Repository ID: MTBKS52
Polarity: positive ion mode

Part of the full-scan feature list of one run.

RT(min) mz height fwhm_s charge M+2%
10.72 595.306 8.1e0 3 - -
10.72 102.012 6.1e0 4 - -
10.72 102.511 3.0e0 4 - -
10.74 694.413 1.9e1 4 - -
10.74 182.989 1.8e1 6 - -
10.75 520.310 2.2e1 4 - -
10.75 241.887 2.0e1 8 - -
10.75 354.282 1.2e1 4 - -
10.75 731.300 8.1e0 5 - -
10.76 110.520 6.1e0 4 - -
10.77 115.965 2.2e1 15 - -
10.77 335.258 1.3e1 4 - -
10.77 128.955 3.0e1 4 - -
10.79 113.019 1.5e1 9 - -
10.79 112.967 1.3e1 4 - -
10.79 114.975 4.5e0 3 - -
10.81 130.970 3.3e1 25 1 -
10.81 577.301 1.3e1 6 - -
10.81 153.985 8.1e0 2 - -
10.81 110.979 4.1e0 4 - -
10.82 260.892 5.1e0 6 - -
10.83 278.224 2.2e1 6 - -
10.84 100.017 8.1e0 2 - -
10.84 146.984 4.1e0 6 - -
10.84 101.012 3.0e0 5 - -
10.85 265.884 6.1e0 4 - -
10.85 330.148 5.1e0 4 - -
10.86 476.293 3.7e1 4 - -
10.86 184.990 2.2e1 5 - -
10.86 111.982 1.1e1 10 - -
10.87 101.511 8.1e0 3 - -
10.88 412.214 4.1e0 4 - -
10.88 145.960 7.8e0 8 - -
10.89 139.992 2.5e1 3 - -
10.89 159.972 1.4e1 3 - -
10.89 114.967 7.1e0 5 - -
10.89 245.874 4.1e0 4 - -
10.90 100.511 2.8e1 37 - -
10.91 184.987 2.4e1 5 - -
10.91 117.966 6.1e0 6 - -
10.92 494.305 4.1e0 6 - -
10.93 115.968 2.0e1 6 - -
10.93 165.989 8.1e0 15 - -
10.94 101.074 8.1e0 5 - -
10.94 112.087 3.0e0 4 - -
10.95 208.101 3.0e0 5 - -
10.96 143.959 1.9e1 8 - -
10.96 506.271 1.2e1 5 - -
10.97 112.961 1.3e1 13 - -
10.97 140.999 9.1e0 4 - -
10.97 577.277 7.1e0 3 - -
10.97 461.188 4.1e0 4 - -
10.98 558.179 1.4e1 4 - -
10.98 103.957 2.0e0 6 - -
10.99 182.975 1.5e1 6 - -
10.99 117.962 1.1e1 3 - -
10.99 102.127 8.6e0 5 - -
10.99 109.105 4.1e0 4 - -
10.99 146.989 4.1e0 5 - -
11.00 114.971 8.1e0 5 - -
11.00 236.945 3.0e0 3 - -
11.01 100.013 1.0e1 11 - -
11.01 421.186 4.1e0 4 - -
11.01 226.949 2.0e0 5 - -
11.02 114.017 4.1e0 4 - -
11.04 186.960 3.2e1 14 - -
11.04 100.953 4.1e0 4 - -
11.04 113.016 1.6e1 9 - -
11.04 223.992 7.1e0 4 - -
11.04 110.523 7.1e0 6 - -
11.04 126.963 6.1e0 9 - -
11.04 127.968 4.1e0 3 - -
11.04 102.097 3.1e0 4 - -
11.04 142.961 3.0e0 5 - -
11.05 154.988 1.1e1 7 - -
11.06 139.993 2.9e1 15 - -
11.06 182.983 1.9e1 6 - -
11.06 469.242 1.1e1 4 - -
11.09 527.259 1.0e1 3 - -
11.09 204.971 2.0e0 4 - -
11.09 334.256 3.0e1 6 - -
11.09 109.519 5.1e0 4 - -
11.09 139.019 3.0e0 3 - -
11.10 337.275 1.2e1 3 - -
11.10 243.889 1.0e1 4 - -
11.10 109.029 4.1e0 8 - -
11.12 505.261 2.8e1 4 - -
11.12 580.295 2.4e1 8 - -
11.12 522.359 2.4e1 3 - -
11.12 558.164 1.1e1 3 - -
11.12 113.012 1.0e1 3 - -
11.12 156.986 8.1e0 4 - -
11.12 560.177 2.0e0 4 - -
11.13 100.510 3.0e1 22 - -
11.14 632.207 1.5e1 6 - -
11.14 412.222 8.1e0 5 - -
11.15 111.982 1.8e1 4 - -
11.15 145.962 1.0e1 6 - -
11.15 335.257 1.0e1 5 - -
11.15 632.217 2.2e1 5 - -
11.15 100.014 1.2e1 5 - -
11.15 171.988 5.9e0 6 - -
11.16 131.977 4.1e0 5 - -
11.18 462.208 2.0e0 7 - -
11.19 601.278 7.5e0 7 - -
11.19 110.519 5.1e0 5 - -
11.20 452.258 1.4e1 4 - -
11.20 153.994 6.1e0 4 - -
11.20 143.964 2.5e1 13 - -
11.20 413.209 2.0e0 5 - -
11.21 154.990 1.7e1 8 - -
11.21 169.978 8.8e0 7 - -
11.21 113.516 6.1e0 5 - -
11.22 111.524 2.5e1 18 - -
11.22 113.019 1.6e1 8 - -
11.22 149.947 2.0e0 4 - -
11.23 353.279 3.3e1 7 - -
11.23 115.968 1.8e1 8 - -
11.24 156.999 7.2e0 4 - -
11.24 100.956 6.1e0 5 - -
11.24 461.190 5.1e0 4 - -
11.25 102.130 5.1e0 6 - -
11.25 282.097 4.1e0 5 - -
11.26 112.962 9.6e0 4 - -
11.26 480.297 9.1e0 4 - -
11.26 145.948 1.5e1 3 - -
11.26 560.658 2.0e0 3 - -
11.27 130.969 2.8e1 13 - -
11.27 117.963 1.0e1 4 - -
11.27 467.146 8.8e0 4 - -
11.27 581.339 5.1e0 5 - -
11.27 166.007 4.1e0 5 - -
11.28 505.270 3.9e1 8 - -
11.28 354.281 1.0e1 8 - -
11.28 236.944 6.1e0 4 - -
11.28 102.015 3.6e0 5 - -
11.29 334.260 3.1e1 5 - -
11.29 523.288 2.0e1 5 - -
11.29 1010.503 4.1e0 4 - -
11.30 527.251 1.9e1 7 - -
11.30 154.986 1.6e1 4 - -
11.30 537.309 1.1e1 8 - -
11.31 506.281 9.1e0 6 - -
11.31 167.986 3.0e0 5 - -
11.31 506.265 1.4e1 5 - -
11.31 337.281 1.2e1 5 - -
11.31 127.973 5.1e0 5 - -
11.32 558.182 2.4e1 8 - -
11.32 489.262 1.3e1 4 - -
11.32 482.312 9.1e0 4 - -
11.32 471.265 6.1e0 3 - -
11.32 140.966 4.2e0 4 - -
11.33 241.891 1.6e1 4 - -
11.33 125.964 4.1e0 4 - -
11.35 336.278 1.6e1 5 - -
11.36 223.993 9.0e0 5 - -
11.36 636.219 7.1e0 5 - -
11.36 528.261 3.0e0 4 - -
11.37 159.966 8.1e0 3 - -
11.37 143.959 2.2e1 9 - -
11.37 141.983 2.0e1 6 - -
11.37 558.166 1.1e1 4 - -
11.37 577.223 8.7e0 3 - -
11.38 115.967 2.2e1 8 - -
11.38 156.987 7.4e0 4 - -
11.39 113.970 3.5e1 5 - -
11.39 561.279 1.7e1 4 - -
11.40 580.301 2.0e1 5 - -
11.40 633.203 1.7e1 5 - -
11.40 112.524 1.2e1 4 - -
11.41 452.249 2.4e1 9 - -
11.41 142.995 7.0e0 6 - -
11.41 531.226 3.0e0 4 - -
11.42 128.957 3.2e1 16 - -
11.42 113.013 1.4e1 4 - -
11.42 124.961 5.1e0 4 - -
11.44 532.361 1.6e1 4 - -
11.44 137.979 5.1e0 6 - -
11.45 559.169 1.0e1 7 - -
11.46 497.317 1.3e1 10 - -
11.47 535.229 5.1e0 4 - -
11.48 635.200 1.6e1 5 - -
11.48 632.180 9.2e0 6 - -
11.48 126.968 6.1e0 4 - -
11.48 507.287 1.4e1 9 - -
11.48 269.181 5.1e0 4 - -
11.49 636.216 1.1e1 3 - -
11.49 101.508 5.1e0 3 - -
11.49 620.277 5.1e0 4 - -
11.49 279.246 5.1e0 5 - -
11.50 287.642 8.1e0 3 - -
11.51 654.225 3.0e0 5 - -
11.52 100.511 3.0e1 26 - -
11.52 337.281 2.6e1 11 - -
11.52 145.961 9.8e0 5 - -
11.52 617.246 3.0e0 5 - -
11.53 469.237 2.7e1 4 - -
11.53 597.304 1.6e1 5 - -
11.54 523.288 1.3e1 3 - -
11.54 101.966 2.0e0 4 - -
